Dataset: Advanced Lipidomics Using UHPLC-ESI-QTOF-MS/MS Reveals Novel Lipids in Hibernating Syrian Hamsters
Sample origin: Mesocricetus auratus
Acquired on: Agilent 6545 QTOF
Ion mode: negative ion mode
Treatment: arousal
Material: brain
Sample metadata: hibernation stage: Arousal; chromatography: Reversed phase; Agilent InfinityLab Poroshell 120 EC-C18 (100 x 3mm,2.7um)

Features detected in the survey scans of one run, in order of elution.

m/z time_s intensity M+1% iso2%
836.694 730 2.8e3 50 -
415.306 730 2.5e3 - -
893.608 730 1.6e3 - -
942.633 730 1.6e3 70 -
978.739 730 1.3e3 - -
306.217 730 1.2e3 - -
701.572 730 1.1e3 - -
667.550 730 9.5e2 - -
519.349 730 9.4e2 - -
924.674 730 6.8e3 53 -
1030.782 730 4.9e3 54 28
970.668 730 2.7e3 81 -
697.611 730 1.2e3 - -
885.673 730 1.1e3 - -
974.607 730 9.5e2 - -
1034.709 731 7.5e3 54 19
981.771 731 4.8e3 36 -
158.974 731 3.5e3 - -
1056.691 731 3.1e3 58 -
738.657 731 2.4e3 50 -
974.687 731 2.2e3 43 -
778.653 731 1.9e3 - -
1010.757 731 1.6e3 - -
1138.692 731 1.6e3 - -
948.593 731 1.4e3 - -
1180.681 731 1.3e3 - -
855.656 731 1.2e3 - -
725.648 731 1.2e3 - -
907.655 731 1.1e3 - -
1116.710 731 1.0e3 - -
1006.782 731 6.9e3 62 22
712.638 731 6.6e3 50 -
726.540 731 4.6e3 49 104
698.629 731 4.6e3 43 -
924.804 731 3.4e3 67 38
736.644 731 3.1e3 50 -
938.820 731 2.5e3 91 -
958.789 731 2.4e3 56 -
986.820 731 1.7e3 - -
701.601 731 1.7e3 - -
715.616 731 1.4e3 - -
786.626 731 1.3e3 - -
674.584 731 1.1e3 - -
734.592 732 6.5e3 49 -
620.598 732 4.9e3 45 -
664.623 732 3.0e3 - -
650.608 732 2.8e3 - -
746.641 732 2.6e3 46 -
130.943 732 2.6e3 - -
972.806 732 2.4e3 74 -
713.606 732 1.9e3 - -
738.622 732 1.6e3 60 -
702.598 732 1.4e3 - -
1036.771 732 1.1e3 - -
753.560 732 9.6e2 - -
966.851 732 9.6e2 - -
688.597 732 9.6e2 - -
854.708 732 8.3e3 58 19
1038.785 732 2.1e3 60 -
704.623 732 1.9e3 - -
742.651 732 1.5e3 - -
720.648 732 1.3e3 - -
720.607 732 1.3e3 - -
1074.701 733 7.5e3 51 22
992.698 733 5.2e3 58 27
1156.703 733 3.0e3 63 -
793.655 733 2.9e3 58 -
1011.761 733 2.6e3 - -
914.727 733 2.5e3 58 -
745.632 733 2.3e3 - -
976.774 733 1.8e3 - -
946.672 733 1.6e3 - -
1134.721 733 1.5e3 - -
1280.694 733 1.4e3 - -
157.122 733 1.3e3 - -
690.637 733 1.1e3 - -
826.632 733 6.4e3 57 -
732.650 733 6.0e3 56 16
960.641 733 3.8e3 58 -
988.676 733 3.8e3 60 -
908.630 733 2.7e3 64 68
1198.692 733 2.1e3 63 -
1040.801 733 1.9e3 63 -
960.738 733 1.6e3 - -
1106.881 733 1.6e3 61 -
607.564 733 1.5e3 - -
1120.898 733 1.2e3 - -
102.975 733 1.0e3 - -
1112.963 733 1.0e3 - -
800.616 734 7.3e3 50 16
833.628 734 4.2e3 - -
885.628 734 2.5e3 - -
911.640 734 1.9e3 73 -
913.661 734 1.4e3 - -
934.613 734 1.4e3 - -
1064.720 734 1.1e3 - -
899.719 734 1.1e3 - -
796.622 734 8.2e3 50 14
903.688 734 7.5e3 54 19
900.714 734 7.1e3 60 -
982.717 734 3.4e3 54 -
809.610 734 3.3e3 43 -
861.661 734 2.7e3 - -
852.609 734 2.6e3 55 -
986.755 734 2.5e3 74 -
878.625 734 2.2e3 67 -
882.619 734 2.1e3 66 -
652.595 734 2.0e3 - -
917.703 734 1.9e3 68 -
922.694 734 1.4e3 - -
1037.776 734 1.4e3 - -
1126.851 734 1.2e3 - -
409.404 735 5.6e3 36 -
1014.787 735 4.7e3 59 -
1012.771 735 4.4e3 - -
1026.777 735 4.3e3 55 -
883.686 735 2.9e3 58 -
565.518 735 1.7e3 - -
1110.771 735 1.5e3 - -
271.227 735 1.2e3 - -
988.772 735 6.5e3 63 -
579.534 735 1.8e3 - -
1048.755 735 1.6e3 49 -
1119.717 735 9.6e2 - -
1054.784 736 8.1e3 71 48
898.734 736 4.2e3 64 -
1052.788 736 2.2e3 72 -
294.179 736 1.2e3 - -
754.639 736 1.1e3 - -
938.757 736 7.4e3 54 18
581.528 736 3.0e3 42 -
944.648 736 1.7e3 84 -
677.568 736 1.6e3 - -
1010.703 736 1.5e3 73 -
902.686 737 7.6e3 - -
926.691 737 7.2e3 56 72
1036.725 737 3.5e3 71 32
972.681 737 2.1e3 80 -
669.568 737 1.9e3 - -
1058.706 737 1.5e3 - -
894.621 737 1.3e3 - -
633.458 737 1.1e3 - -
984.687 737 3.4e3 50 -
899.682 737 2.9e3 - -
741.603 737 2.9e3 58 29
626.359 737 2.5e3 51 -
1092.706 737 9.4e2 - -
648.628 738 3.1e3 43 -
781.587 738 1.7e3 - -
925.696 738 1.6e3 - -
1066.690 738 1.5e3 55 -
101.060 738 1.1e3 - -
503.482 738 9.6e2 - -
671.539 738 9.5e2 - -
695.582 738 6.3e3 - -
623.572 738 6.0e3 - -
884.717 738 4.1e3 58 -
860.672 738 2.4e3 - -
658.589 738 1.7e3 - -
736.606 738 1.6e3 - -
824.696 738 1.1e3 - -
752.676 739 4.3e3 54 -
691.544 739 2.7e3 50 42
652.615 739 2.6e3 41 -
755.651 739 1.8e3 - -
1086.771 739 1.7e3 - -
721.599 739 1.7e3 - -
858.621 739 1.2e3 - -
325.149 739 1.1e3 - -
696.604 739 5.9e3 - -
774.622 739 4.2e3 - -
341.198 739 9.3e2 - -
729.635 740 5.0e3 50 -
702.613 740 3.1e3 - -
734.664 740 2.7e3 52 -
719.590 740 2.3e3 - -
666.637 740 2.3e3 46 -
660.629 740 1.6e3 - -
1112.787 740 1.4e3 88 -
130.943 740 1.2e3 - -
1062.771 740 1.1e3 - -
688.603 740 9.8e2 - -
670.590 740 6.1e3 53 46
664.624 740 5.5e3 44 -
748.606 740 4.9e3 46 -
981.772 740 4.2e3 62 -
727.619 740 3.3e3 73 -
780.633 740 3.1e3 47 -
700.601 740 2.9e3 52 -
634.613 740 2.2e3 50 -
779.634 740 2.2e3 - -
1471.961 740 1.6e3 75 -
704.611 740 1.6e3 - -
732.626 740 1.5e3 - -
880.722 740 1.1e3 - -
794.596 740 1.0e3 - -
895.703 740 9.6e2 - -
1006.782 741 7.4e3 69 -
842.707 741 6.3e3 51 15
424.422 741 2.9e3 - -
878.685 741 2.5e3 60 46
1088.785 741 1.4e3 72 -
905.703 741 1.4e3 - -
1012.773 741 3.9e3 64 -
287.993 741 3.3e3 - -
759.641 741 1.4e3 - -
240.968 741 1.4e3 - -
957.722 741 1.2e3 56 -
903.730 741 1.2e3 - -
1034.811 741 1.1e3 62 -
1497.976 741 1.1e3 88 -
1112.631 741 1.0e3 - -
866.624 742 7.4e3 58 22
890.686 742 4.3e3 61 55
948.626 742 3.6e3 53 21
1038.788 742 3.2e3 78 -
917.704 742 2.4e3 50 -
914.729 742 2.1e3 67 -
1030.628 742 1.8e3 63 -
974.641 742 1.7e3 55 -
845.672 742 1.7e3 55 -
996.733 742 1.3e3 - -
1056.645 742 9.5e2 - -
875.719 742 3.8e3 59 -
892.639 742 3.8e3 46 19
758.606 742 2.6e3 72 -
814.633 742 1.9e3 57 -
621.581 742 1.4e3 - -
978.789 742 1.3e3 75 -
1016.802 743 3.7e3 63 -
639.556 743 3.4e3 46 -
1040.801 743 2.9e3 55 -
1421.945 743 1.1e3 85 -
1447.962 743 2.0e3 78 44
1042.816 743 2.0e3 47 -
1469.943 743 1.1e3 98 -
667.543 744 7.5e3 46 43
641.527 744 3.7e3 51 38
239.066 744 2.8e3 - -
983.018 744 2.8e3 - -
626.586 744 2.8e3 62 -
652.605 744 1.4e3 - -
399.311 744 9.9e2 - -
309.278 745 3.0e3 - -
886.732 745 1.3e3 71 -
205.159 745 1.2e3 - -
796.702 745 1.1e3 - -
1397.946 745 1.1e3 60 -
988.773 745 3.2e3 51 -
659.537 746 5.9e3 46 43
521.273 746 1.6e3 - -
433.317 746 1.3e3 - -
1014.788 746 4.9e3 49 -
711.571 746 2.2e3 - -
898.734 746 1.9e3 54 -
713.569 746 1.0e3 - -
843.591 746 1.0e3 - -
221.153 746 9.7e2 - -
1138.802 747 1.7e3 58 -
505.497 747 1.2e3 - -
337.310 747 1.1e3 - -
916.700 747 1.1e3 - -
696.650 747 7.4e3 49 13
851.655 747 1.5e3 59 -
964.773 748 5.4e3 60 -
692.655 748 4.2e3 51 -
737.637 748 3.0e3 - -
938.757 748 2.4e3 57 -
766.691 748 1.8e3 42 -
1473.976 748 1.4e3 74 -
789.627 748 1.2e3 - -
1054.804 748 1.1e3 80 -
1018.819 748 3.3e3 65 -
1072.792 748 1.9e3 70 -
1080.820 748 1.5e3 81 -
738.653 748 1.5e3 44 -
761.628 748 1.2e3 - -
1154.794 748 1.0e3 - -
1059.814 748 9.9e2 - -
740.676 749 5.0e3 46 17
885.702 749 4.5e3 55 19
773.660 749 1.9e3 - -
743.648 749 1.9e3 - -
808.610 749 1.5e3 71 -
861.659 749 1.5e3 - -
824.658 749 1.4e3 67 -
716.628 749 1.4e3 - -
892.699 749 1.3e3 - -
678.639 749 1.2e3 - -
770.684 749 1.2e3 64 -
762.622 749 7.1e3 53 15
856.723 749 3.1e3 50 -
217.002 749 3.0e3 - -
648.629 749 2.9e3 45 -
746.640 749 2.4e3 45 43
798.637 749 2.1e3 69 -
888.682 749 1.2e3 - -
916.742 749 9.2e2 - -
859.687 750 5.6e3 54 -
828.648 750 2.2e3 51 -
862.662 750 2.1e3 59 -
866.588 750 1.4e3 - -
1499.991 750 1.3e3 82 49
366.269 750 1.2e3 - -
835.642 750 1.9e3 56 -
551.008 751 2.1e3 - -
744.624 751 1.4e3 - -
910.652 751 1.1e3 - -
1114.802 751 1.3e3 65 -
389.273 752 2.3e3 - -
705.602 752 2.3e3 45 -
743.619 752 2.2e3 - -
1449.976 752 2.0e3 95 -
982.784 753 5.0e3 67 21
482.298 753 1.9e3 - -
269.211 753 1.8e3 - -
679.587 753 1.4e3 - -
1471.960 753 1.3e3 89 -
1035.816 753 1.1e3 70 -
1008.799 753 4.2e3 64 32
551.029 753 2.6e3 - -
1475.992 753 1.7e3 97 47
1497.974 753 1.1e3 104 -
1040.803 754 2.8e3 74 -
901.699 754 1.0e3 64 -
1399.963 754 1.9e3 96 39
583.544 754 1.7e3 - -
697.599 754 1.3e3 59 -
1421.944 754 1.1e3 94 64
635.596 754 1.1e3 - -
749.630 755 2.0e3 61 -
112.985 755 7.8e3 - -
723.613 755 5.0e3 57 16
1425.978 755 2.5e3 92 55
699.570 755 1.0e3 - -
930.715 756 2.2e3 57 -
1042.817 756 2.0e3 64 -
1447.959 756 1.6e3 93 -
780.708 756 2.5e3 54 24
1012.719 756 1.0e3 - -
713.640 757 2.2e3 70 -
807.670 757 2.0e3 - -
1451.992 757 1.6e3 105 44
686.620 757 1.3e3 - -
756.661 757 1.2e3 - -
1473.974 757 1.1e3 82 -
764.637 757 9.7e2 - -
808.670 757 2.1e3 45 -
1006.827 757 1.4e3 78 -
692.655 757 1.2e3 - -
760.657 757 1.1e3 69 -
455.277 758 3.5e3 36 -
757.666 758 3.2e3 43 -
680.654 758 3.2e3 39 -
724.679 758 2.7e3 - -
730.645 758 2.1e3 50 37
812.653 758 2.1e3 76 -
787.676 758 1.2e3 - -
754.692 758 8.0e3 49 15
722.665 759 4.1e3 55 -
725.641 759 1.0e3 - -
1016.803 759 3.0e3 62 -
994.818 761 7.6e3 59 19
1020.834 761 6.1e3 60 22
1046.850 761 1.6e3 56 -
1018.819 761 5.5e3 60 -
1074.808 761 1.0e3 81 58
1048.792 761 9.3e2 63 -
992.804 762 7.2e3 69 -
966.788 762 5.2e3 64 21
829.583 762 4.3e3 - -
669.558 762 3.7e3 48 42
695.574 762 2.8e3 49 46
309.279 762 9.5e2 - -
745.634 763 1.8e3 - -
872.636 763 1.1e3 65 -
763.645 763 5.4e3 57 15
821.686 763 1.6e3 - -
1478.005 763 1.3e3 81 49
711.614 764 7.1e3 48 17
713.585 764 2.7e3 58 51
687.569 764 1.3e3 47 43
470.299 765 1.3e3 - -
1531.978 765 1.1e3 70 -
1427.994 766 4.5e3 83 40
1449.976 766 3.0e3 81 41
863.689 766 1.3e3 77 -
794.722 766 1.1e3 - -
724.681 766 3.7e3 57 -
450.330 766 2.4e3 - -
822.687 766 1.2e3 - -
1475.991 767 2.0e3 98 -
774.673 767 2.0e3 - -
801.692 767 1.5e3 54 -
720.686 767 1.4e3 52 -
483.306 767 1.3e3 - -
738.696 767 4.5e3 - -
768.707 767 4.3e3 54 -
1454.009 767 3.2e3 89 37
771.682 767 1.6e3 54 -
